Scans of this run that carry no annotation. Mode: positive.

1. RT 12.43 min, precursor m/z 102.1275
Peak m/z = 102.1303,59.0575,57.0664,60.0416,46.0592,74.0953,72.0795,60.0782
rel. int. = 100,73,52,23,19,15,12,6

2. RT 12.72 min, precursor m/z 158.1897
Peak m/z = 58.0618,102.1301,99.0462,85.0654,55.0138,123.1205,46.0590,81.0702,102.0943,100.1143,103.1333,83.0499,67.0520,59.0649
rel. int. = 100,72,66,22,16,14,13,8,7,7,6,3,3,3

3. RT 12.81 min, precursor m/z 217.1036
Peak m/z = 215.1302
rel. int. = 100

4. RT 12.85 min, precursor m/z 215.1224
Peak m/z = 172.1736,213.1145,57.0659,74.0596,45.0277,56.0459,83.0522,99.0458,173.1036,185.2173,90.0638,138.0529,146.0730,167.1109
rel. int. = 100,96,80,40,35,30,24,24,18,15,13,13,13,12

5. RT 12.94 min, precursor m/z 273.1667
Peak m/z = 180.0858,271.1570,167.0776,106.0683,271.1192,83.0859,258.1166,69.0689,57.0660,91.0555,240.2377,72.0794,163.1511
rel. int. = 100,60,42,12,5,5,5,4,4,3,3,3,3

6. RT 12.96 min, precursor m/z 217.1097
Peak m/z = 217.1096,215.1304,215.2615
rel. int. = 100,88,4

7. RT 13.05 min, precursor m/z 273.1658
Peak m/z = 180.0852,271.1559,167.0773,106.0671,247.1268,58.0628,212.2421,176.1480,198.1205,240.2369
rel. int. = 100,56,38,15,4,4,3,3,3,3

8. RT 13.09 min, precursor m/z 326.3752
Peak m/z = 186.2266,184.2108,187.2293,57.0663,59.0462
rel. int. = 100,15,13,11,8

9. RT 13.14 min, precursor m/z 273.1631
Peak m/z = 180.0857,271.1566,167.0769,106.0674,57.0663,240.2367,79.0566,258.1211,67.0527,156.0849,118.0682
rel. int. = 100,74,42,15,6,6,4,4,4,3,3

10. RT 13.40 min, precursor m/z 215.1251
Peak m/z = 172.1748,46.0591,58.0623,213.1142,88.0771,71.0840,83.0497,95.0883,100.0769,173.1774,156.0640,123.1208
rel. int. = 100,93,91,88,40,30,27,25,21,21,19,17

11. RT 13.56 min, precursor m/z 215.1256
Peak m/z = 58.0622,213.1156,46.0590,172.1731,74.0587,89.0611,123.1198,83.0498,99.0843,154.1275,114.0948,85.0405
rel. int. = 100,86,81,67,34,28,25,23,17,13,12,11

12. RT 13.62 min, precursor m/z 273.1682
Peak m/z = 273.1723,180.0858,271.1927,167.0776,106.0691,182.0969,57.0664,95.0865,240.2396
rel. int. = 100,27,19,8,2,1,1,1,1

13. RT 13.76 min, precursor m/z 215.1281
Peak m/z = 215.1305,213.1149,58.0617,46.0598,71.0844,74.0588,172.1741,88.0776,99.0455,45.0244,132.0877,123.1206,111.0859,83.0496,187.1297
rel. int. = 100,8,3,3,2,2,2,1,1,1,1,1,1,1,1

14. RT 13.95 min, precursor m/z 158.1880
Peak m/z = 58.0618,102.1302,57.0663,99.0462,85.0654,123.1203,55.0139,46.0591,81.0702,100.1144,102.0935,103.1336
rel. int. = 100,65,48,46,19,12,12,11,10,6,5,4

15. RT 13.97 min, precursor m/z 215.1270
Peak m/z = 215.1305,213.1150,172.1733,58.0621,81.0706,70.0634,72.0778,123.1194,140.1496,199.1565
rel. int. = 100,5,3,3,2,2,1,1,1,1

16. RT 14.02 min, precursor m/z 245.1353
Peak m/z = 243.1252,243.2893,205.0658,170.0995,57.0662,74.0949,123.1199,174.0750,95.0501,150.0618,157.0970,143.9637,109.9536,188.1316,135.0846
rel. int. = 100,44,22,21,21,20,15,15,14,12,11,10,10,9,9

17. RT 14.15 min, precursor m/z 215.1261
Peak m/z = 213.1143,57.0665,172.1731,55.0496,74.0597,83.0507,98.0620,123.1195,102.0936,89.0621,186.0947,142.1666
rel. int. = 100,68,34,32,32,23,19,14,13,12,12,12

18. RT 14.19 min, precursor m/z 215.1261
Peak m/z = 215.1301,57.0664,213.1137,172.1748,46.0593,72.0814,123.1230,89.0617,140.1088,83.0493,156.0843
rel. int. = 100,5,4,2,2,1,1,1,1,1,1

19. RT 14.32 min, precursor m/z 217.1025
Peak m/z = 215.1301
rel. int. = 100

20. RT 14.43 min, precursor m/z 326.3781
Peak m/z = 326.3830,186.2267,57.0661,187.2292,184.2103,59.0462,98.9865,85.1025
rel. int. = 100,10,2,1,1,1,1,1

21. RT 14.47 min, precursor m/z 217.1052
Peak m/z = 215.1304
rel. int. = 100

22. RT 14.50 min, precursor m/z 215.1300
Peak m/z = 215.1304,213.1151,57.0660,46.0596,172.1739,83.0492,71.0843,174.1326,95.0896,112.1147,158.1587,123.1192,144.1424
rel. int. = 100,4,3,2,2,1,1,1,1,1,1,1,1

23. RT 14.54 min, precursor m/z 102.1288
Peak m/z = 102.1302,57.0666,59.0574,46.0591,74.0958,100.1144,60.0415,72.0794,55.0506,83.0867
rel. int. = 100,47,34,24,21,19,14,12,12,2

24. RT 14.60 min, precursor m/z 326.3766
Peak m/z = 186.2265,57.0664,187.2299,184.2107,59.0461,98.9868,85.1018
rel. int. = 100,13,12,12,9,6,6

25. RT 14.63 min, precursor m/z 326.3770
Peak m/z = 186.2265,57.0665,187.2301,184.2111,59.0462,98.9868
rel. int. = 100,13,11,11,7,5

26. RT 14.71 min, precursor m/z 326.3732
Peak m/z = 186.2267,57.0663,184.2107,98.9863,59.0460
rel. int. = 100,11,8,7,5

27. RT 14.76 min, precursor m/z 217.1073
Peak m/z = 217.1094,215.1303
rel. int. = 100,96

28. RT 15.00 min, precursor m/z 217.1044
Peak m/z = 215.1305
rel. int. = 100

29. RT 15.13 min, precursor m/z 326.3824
Peak m/z = 326.3834,186.2267,184.2111,57.0663,98.9859,59.0462,85.1013
rel. int. = 100,10,1,1,1,1,1

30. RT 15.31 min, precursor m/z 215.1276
Peak m/z = 215.1305,57.0662,213.1132,46.0591,172.1747,173.1789,102.0952,70.0642,159.1006,72.0426,123.1189,84.0542
rel. int. = 100,4,4,3,2,1,1,1,1,1,1,1

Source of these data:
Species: Taonia atomaria
Mass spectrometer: LCMS-qTOF
Preparation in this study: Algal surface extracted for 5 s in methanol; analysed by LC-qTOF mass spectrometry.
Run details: extract: methanol, 5 s surface dip; material: algal surface extract
Project: Taonia atomaria EMPREINTES project
